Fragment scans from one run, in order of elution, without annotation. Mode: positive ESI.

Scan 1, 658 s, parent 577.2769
577.282=999 549.283=280 521.260=160 575.382=116 475.210=109 550.293=90 575.265=84 461.193=73 448.224=71 476.234=69 475.249=67 447.220=64 522.298=63 559.519=63 277.005=60 546.240=60 412.201=59 405.212=54 541.506=54 391.215=53 531.239=52 448.260=48 467.252=48 433.210=46 515.243=46 421.234=45 574.499=43 397.236=42

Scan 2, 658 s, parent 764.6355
764.641=999 500.393=907 236.149=332 474.377=249 761.589=189 501.392=179 762.636=147 502.398=123 184.078=118 748.566=113 732.586=111 526.337=106 747.564=94 382.088=90 277.221=81 483.394=81 252.098=80 437.357=80 508.334=76 668.485=74 750.570=74 482.383=71 476.383=67 746.554=67 760.565=67 475.383=60 406.339=59 762.576=59

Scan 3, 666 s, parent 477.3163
477.320=999 475.376=120 475.338=116 311.296=92 153.055=87 137.087=69 460.443=63 363.163=62 475.479=46

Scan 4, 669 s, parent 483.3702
483.377=999 197.079=186 241.158=173 465.371=128 481.266=126 466.373=124 135.115=122 177.164=122 213.160=117 330.255=85 275.125=83 119.089=82 137.132=81 273.185=78 161.018=77 259.162=71 175.107=70 449.424=69 191.179=67 463.406=63 171.113=62 257.103=62 444.268=62 481.364=59 125.056=56 381.271=55 109.099=54 163.145=54

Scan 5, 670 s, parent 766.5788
766.581=999 500.396=937 764.639=886 236.149=687 474.378=461 501.398=290 763.457=232 144.102=191 764.572=164 456.369=161 748.580=158 475.383=155 703.442=123 502.402=123 510.346=105 162.121=104 482.388=93 528.351=93 764.472=90 476.383=89 119.088=89 428.262=78 483.389=78 661.512=78 529.362=76 511.349=65 628.478=65 311.144=64

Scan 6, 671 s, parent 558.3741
558.375=999 236.126=213 446.251=189 500.377=146 449.257=137 448.260=136 197.077=127 334.125=114 181.119=105 257.103=104 388.248=96 216.102=94 259.244=86 556.417=86 133.065=82 336.141=81 221.044=77 555.824=76 225.146=74 188.085=73 232.133=71 305.175=68 274.103=64 162.134=62 290.133=62 319.132=62 255.165=60 163.113=56

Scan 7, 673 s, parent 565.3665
563.352=999 197.079=248 253.069=213 179.071=208 565.371=193 209.080=97 327.137=94 375.249=94 283.112=90 235.061=88 163.070=86 459.321=80 309.126=79 503.335=79 562.410=71 198.076=70 91.054=69 375.210=69 105.074=67 136.129=67 398.800=66 207.063=62 181.053=60 278.185=57 169.086=56 451.229=56 135.079=54 205.082=54

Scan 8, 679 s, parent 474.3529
474.355=999 171.062=268 153.056=190 125.060=150 362.228=143 126.066=66 365.188=65 149.135=64 107.049=61 174.020=60 417.250=59 154.060=52 135.042=48 254.140=48 283.184=46 253.071=44 472.339=43

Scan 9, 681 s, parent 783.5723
393.298=999 413.266=894 394.301=411 393.132=273 414.265=210 391.277=182 395.304=86 184.076=81 301.141=80 415.273=66 621.305=64 781.570=61 783.576=56 394.137=52 392.289=50 779.569=48 779.520=45 622.419=41 780.622=40 179.150=40 780.350=39 534.267=38 396.326=36 780.568=35 189.017=32 395.138=32 516.413=31

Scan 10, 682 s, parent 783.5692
393.296=999 413.264=697 394.302=218 391.281=211 414.270=201 393.134=165 301.140=129 394.136=57 395.305=55 392.284=49 184.075=47 621.309=45 781.674=32

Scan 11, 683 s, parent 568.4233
568.426=999 476.369=311 159.116=236 175.142=225 145.102=183 171.118=182 430.323=181 211.148=155 477.369=146 143.086=141 185.129=134 209.124=130 197.131=127 144.091=117 157.099=117 119.087=116 158.108=104 183.119=104 221.140=103 133.100=101 298.313=101 339.262=101 107.088=100 201.159=96 241.198=96 490.380=96 167.083=95 131.089=91

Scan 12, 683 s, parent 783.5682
413.265=999 393.297=707 391.281=599 414.267=343 392.285=196 393.134=187 394.300=153 301.140=99 621.304=84 184.073=61 394.137=53 415.276=45 281.168=39 189.014=34 780.558=31

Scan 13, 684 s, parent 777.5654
413.266=999 391.281=906 777.571=429 392.283=158 414.270=137 301.140=127 774.599=56 171.003=54 393.299=49 775.518=39

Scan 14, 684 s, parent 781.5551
413.265=999 391.282=707 414.269=253 392.284=220 301.141=116 393.296=109 393.132=61 302.142=46 279.157=45 415.271=38 394.298=33 189.014=33

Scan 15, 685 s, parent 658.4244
658.427=999 292.154=259 486.283=166 256.132=154 274.143=154 599.411=137 598.406=119 247.144=97 546.286=97 426.254=94 228.142=93 246.148=92 465.324=91 291.150=87 219.143=77 538.391=72 279.161=68 314.132=65 293.158=64 123.116=58 157.102=58 265.153=58 450.784=58 266.149=54 427.275=45 656.508=45 600.404=44 230.130=41

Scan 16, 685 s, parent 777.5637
413.265=999 391.281=726 414.270=179 777.568=173 392.285=116 301.139=71 189.013=43 774.585=42 279.155=33

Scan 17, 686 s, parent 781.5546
413.266=999 391.282=858 414.269=330 392.285=205 301.141=120 393.291=40 279.158=40 415.276=39 777.563=38 302.144=31

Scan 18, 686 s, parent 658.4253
658.429=999 246.150=167 486.283=157 292.152=156 598.402=129 228.139=125 274.143=92 426.255=89 546.299=74 275.145=74 310.159=71 256.136=67 247.131=63 374.156=59 538.386=53 599.404=53 547.309=52 353.151=47 317.167=46 600.413=43 201.126=41 655.468=39 293.158=38 427.268=38 219.138=37 248.169=37 375.157=36 379.337=36

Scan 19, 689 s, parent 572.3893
572.394=999 248.128=156 400.248=156 460.267=137 202.123=129 512.371=94 288.120=89 220.135=74 266.140=60 348.142=55 230.117=46 175.112=44 401.253=42 317.172=41 249.131=38 203.124=34 461.273=34 174.127=32 513.374=28 267.142=19 289.127=17 221.119=17 147.117=12 349.148=11 402.254=11 176.114=10 216.099=9 131.086=9

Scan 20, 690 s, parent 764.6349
764.637=999 500.395=814 427.354=334 236.148=307 501.399=257 474.377=164 482.383=155 456.369=99 762.618=91 483.384=90 128.113=88 760.577=87 761.594=77 761.530=71 200.130=60 184.074=58 475.381=57 498.375=54 503.407=54 528.353=54 144.102=53 178.055=48 265.150=45 136.066=43 355.292=42 428.359=42 233.197=41 273.246=41

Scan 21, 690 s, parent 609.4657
609.472=999 606.441=368 266.141=185 607.423=171 217.129=144 606.490=144 276.160=110 328.064=106 607.549=95 277.153=91 131.097=84 323.163=82 149.067=80 448.845=80 508.691=77 495.312=76 172.113=74 190.123=72 317.203=71 258.147=69 286.206=67 607.256=67 287.289=66 237.146=64 248.130=64 289.172=56 161.131=54 591.575=51

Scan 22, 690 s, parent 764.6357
764.639=999 500.395=426 236.150=234 427.357=181 483.384=151 501.393=129 428.358=120 482.383=105 762.618=101 474.376=94 238.156=67 502.402=67 760.578=64 144.104=59 762.542=58 498.379=51 162.125=50 761.601=46 528.351=45 237.154=44 184.075=40 749.576=39 484.388=36 335.252=34 707.483=32 703.441=32 503.405=31 351.220=31

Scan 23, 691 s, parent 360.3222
360.324=999 359.151=52

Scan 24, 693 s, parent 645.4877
645.491=999 643.291=270 643.443=250 338.345=143 642.461=98 643.607=88 264.263=87 643.348=79 263.131=78 361.222=74 590.448=70 300.996=67 256.246=66 327.139=66 359.296=66 213.020=65 146.116=56 478.310=47 538.335=43

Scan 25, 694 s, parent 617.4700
561.287=999 562.290=208 461.234=116 460.226=96 533.255=94 593.279=54 473.235=46 459.219=45 575.267=36 534.258=32 617.475=30

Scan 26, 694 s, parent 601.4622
601.466=999 599.412=590 598.435=103 174.133=99 231.073=85 151.075=84 369.257=84 598.656=80 315.149=62 322.166=60 599.513=52 599.866=52

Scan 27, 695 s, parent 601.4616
601.465=999 599.420=339 276.153=88 264.270=74 578.636=72 238.217=68 185.132=60 302.238=58 147.122=52 235.154=51 266.215=49 583.481=48 217.119=47 599.495=47 270.273=46

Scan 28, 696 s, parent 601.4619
601.466=999 599.407=388 598.529=149 217.121=132 599.517=96 121.103=91 184.892=83 144.100=82 119.082=78 302.229=75 177.056=65 582.477=65 397.346=61 347.286=59 364.179=58 585.500=57 598.305=57 322.179=55 599.351=54

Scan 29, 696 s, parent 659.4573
659.467=999 657.306=233 446.245=179 547.329=155 417.277=151 353.198=128 223.145=113 274.146=107 577.446=105 219.086=99 599.443=99 443.319=98 314.159=89 349.268=88 657.444=88 185.149=82 326.291=82 98.927=81 146.119=81 657.541=80 247.126=74 207.078=68 333.141=68 334.126=67 600.450=67 657.482=67 386.231=64 418.247=64

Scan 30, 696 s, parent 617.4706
561.286=999 617.476=549 461.230=226 460.229=157 562.288=156 615.463=154 505.223=120 615.384=102 177.054=99 319.225=95 593.283=94 447.214=87 320.227=85 614.446=85 565.678=78 433.243=75 575.263=71 487.255=67 533.270=66 459.209=65 431.170=61 598.374=61 505.275=59 557.829=59 171.954=58 589.277=56 321.254=53 615.840=52

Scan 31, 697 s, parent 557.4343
557.439=999 555.388=521 555.270=92 304.244=68 83.973=65 346.234=62 369.194=55 177.056=48 237.117=46

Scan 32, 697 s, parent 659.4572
659.457=999 657.301=280 269.149=148 599.427=145 334.121=142 381.274=140 657.468=140 223.143=119 251.142=103 382.279=93 417.275=93 334.141=92 270.152=91 443.333=88 445.264=80 335.275=79 547.318=70 306.213=64 420.254=61 357.254=59 360.265=58 548.325=58 375.183=56 337.213=55 596.404=52 381.118=49 418.269=49 640.481=48

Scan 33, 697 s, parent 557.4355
557.437=999 555.387=249 555.298=44 351.187=42 123.115=41 181.048=38 519.378=36 151.077=35 367.254=28

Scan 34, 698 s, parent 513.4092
513.412=999 511.365=240 239.237=230 413.266=92 511.304=68 413.720=61 105.076=59 357.052=57 511.475=55 157.103=50 181.054=48 268.256=46 269.271=46 139.077=45 163.038=39 255.237=39 256.267=39 511.286=37

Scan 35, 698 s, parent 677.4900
677.495=999 675.479=133 617.400=89 207.100=87 565.294=76 279.091=73 622.359=69 151.145=66 607.372=66 619.297=62 673.516=62 137.059=61 323.083=60 364.171=58 603.492=58 505.276=53 674.470=52 187.077=51 349.217=47 235.148=46 280.268=46 211.090=45 477.325=45 280.082=44 449.212=42 507.268=42 620.419=41 233.065=39

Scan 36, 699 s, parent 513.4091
513.411=999 511.359=354 239.236=86 181.045=61 255.229=50 240.241=50 107.084=48 511.488=46 224.237=43 461.424=41 163.147=39 121.101=39 149.138=37 163.041=35 413.268=34 233.226=33 453.792=31 414.266=26 493.420=26

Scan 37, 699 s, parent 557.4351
557.435=999 555.380=154 555.300=73 338.128=54 554.547=46 209.116=38

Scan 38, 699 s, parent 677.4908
677.495=999 675.463=153 617.398=135 565.300=118 233.077=107 237.080=94 449.224=94 279.084=89 261.079=88 219.067=87 217.086=85 505.278=66 673.545=61 503.344=51 562.338=51 195.104=50 220.063=49 323.088=45 675.527=43 193.082=42 251.098=42 240.095=40 297.090=40 674.472=40 566.316=39 192.079=39 380.315=39 141.067=38

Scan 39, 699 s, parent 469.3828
469.385=999 135.114=65 467.338=63 257.245=59 203.177=53 167.078=49 451.383=47 466.229=41 466.447=40 466.319=39 405.413=32 467.392=32

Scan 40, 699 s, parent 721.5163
721.517=999 719.482=97 718.441=87 460.385=79 486.345=75 461.422=73 148.114=70 717.529=61 193.060=56 460.359=55 465.363=54 278.140=53 146.120=50 474.384=49 116.072=45 664.483=41 144.105=38 659.468=36 271.154=35 184.076=35 277.152=35 472.369=35 475.377=33

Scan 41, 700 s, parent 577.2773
577.282=999 549.285=566 503.243=458 550.287=295 421.236=199 504.251=170 420.229=153 476.230=148 575.421=127 477.221=110 575.380=106 574.457=102 574.399=101 422.242=87 163.110=81 447.173=78 575.499=77 419.774=76 449.182=72 118.086=67 435.257=66 461.198=64 462.197=64 466.246=64 552.289=64 487.208=60 551.299=59 406.219=58

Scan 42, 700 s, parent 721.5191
721.521=999 719.466=169 663.501=82 719.556=72 236.148=71 718.446=67 379.213=61 127.014=60 718.525=60 715.611=57 365.277=52 717.575=50 491.344=49 474.392=49 227.183=48 718.567=47 599.501=43 146.119=38 362.350=36 664.466=35

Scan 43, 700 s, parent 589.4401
589.442=999 587.427=91 193.051=69 564.269=57 289.258=41 586.399=37

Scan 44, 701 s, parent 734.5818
474.378=999 236.150=517 498.380=245 502.408=180 475.384=161 472.366=159 480.371=146 456.367=137 500.393=130 237.156=109 499.377=97 572.520=69 454.357=66 501.393=60 731.482=57 481.375=53 181.051=50 554.512=50 379.213=48 496.362=47 254.071=47 503.418=46 200.128=42 478.340=42 144.102=40 383.198=38 380.313=37 209.080=36

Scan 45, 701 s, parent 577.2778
577.282=999 503.243=816 549.284=582 504.246=273 421.240=240 550.289=219 489.220=132 476.221=127 420.232=108 551.291=99 477.218=79 575.428=75 522.248=69 465.251=68 461.198=66 467.271=58 477.272=58 549.384=56 422.245=52 447.182=49 574.396=48 521.268=47 551.347=46 575.365=46 502.255=45 473.195=44 207.165=42 388.828=42

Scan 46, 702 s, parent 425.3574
425.361=999 423.194=64 287.207=48 155.103=46 109.098=45 163.150=45 269.216=45 318.268=43 380.340=40 245.229=39 147.122=37 423.349=33 411.354=31 149.132=30 409.408=30 423.255=30

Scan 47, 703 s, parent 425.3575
425.361=999 422.415=45 386.383=35 236.150=28 187.149=27 297.161=26 393.347=24 411.357=23 163.147=22 123.114=21 211.145=20 147.119=20 151.143=18 365.369=18

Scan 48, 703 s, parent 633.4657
633.470=999 177.053=154 145.029=60 562.303=58 630.460=57 631.446=54 178.059=53 507.328=53 533.252=48 171.064=47 561.283=44 617.446=42 563.300=40 381.183=38 607.323=38 631.323=38 630.523=37 166.134=36 577.448=34 534.258=32 271.149=32 529.649=32 535.262=32 593.268=32 631.426=32 97.058=31 183.095=31 200.107=31

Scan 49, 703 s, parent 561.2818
561.286=999 533.247=200 504.252=194 532.250=179 559.388=139 558.426=122 476.217=119 534.240=96 559.448=94 505.208=69 505.257=68 407.298=62 558.493=62 475.210=56 535.257=55 506.280=54 515.249=52 460.244=50 474.250=49 514.232=48 473.226=47 477.268=46 449.255=44 461.203=44 500.209=44 517.383=44 462.198=41 518.243=41

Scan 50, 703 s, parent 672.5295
672.538=999 529.369=253 297.092=234 493.532=223 670.599=223 669.486=211 670.685=200 670.436=189 617.409=186 669.374=184 668.561=178 562.343=175 261.073=170 669.627=167 169.084=164 412.363=164 668.616=164 207.102=161 274.803=161 279.088=161 147.083=156 655.512=156 610.458=153 237.079=145 335.242=145 205.093=136 233.076=136 652.575=128

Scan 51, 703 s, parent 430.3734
430.379=999 215.141=275 411.361=269 157.102=209 427.365=200 211.151=194 135.116=168 159.115=141 175.112=136 156.093=134 114.962=132 427.308=124 393.343=113 162.143=111 315.055=111 333.196=111 413.228=111 229.163=104 267.202=104 169.104=98 199.145=98 105.071=96 163.113=92 252.190=92 177.128=90 189.129=87 187.146=85 201.164=73

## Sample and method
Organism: Cyanobacteria
Acquired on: maXis
Preparation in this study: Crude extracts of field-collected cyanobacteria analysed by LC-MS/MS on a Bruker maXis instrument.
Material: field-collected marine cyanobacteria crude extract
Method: maXis LC-MS/MS
Title: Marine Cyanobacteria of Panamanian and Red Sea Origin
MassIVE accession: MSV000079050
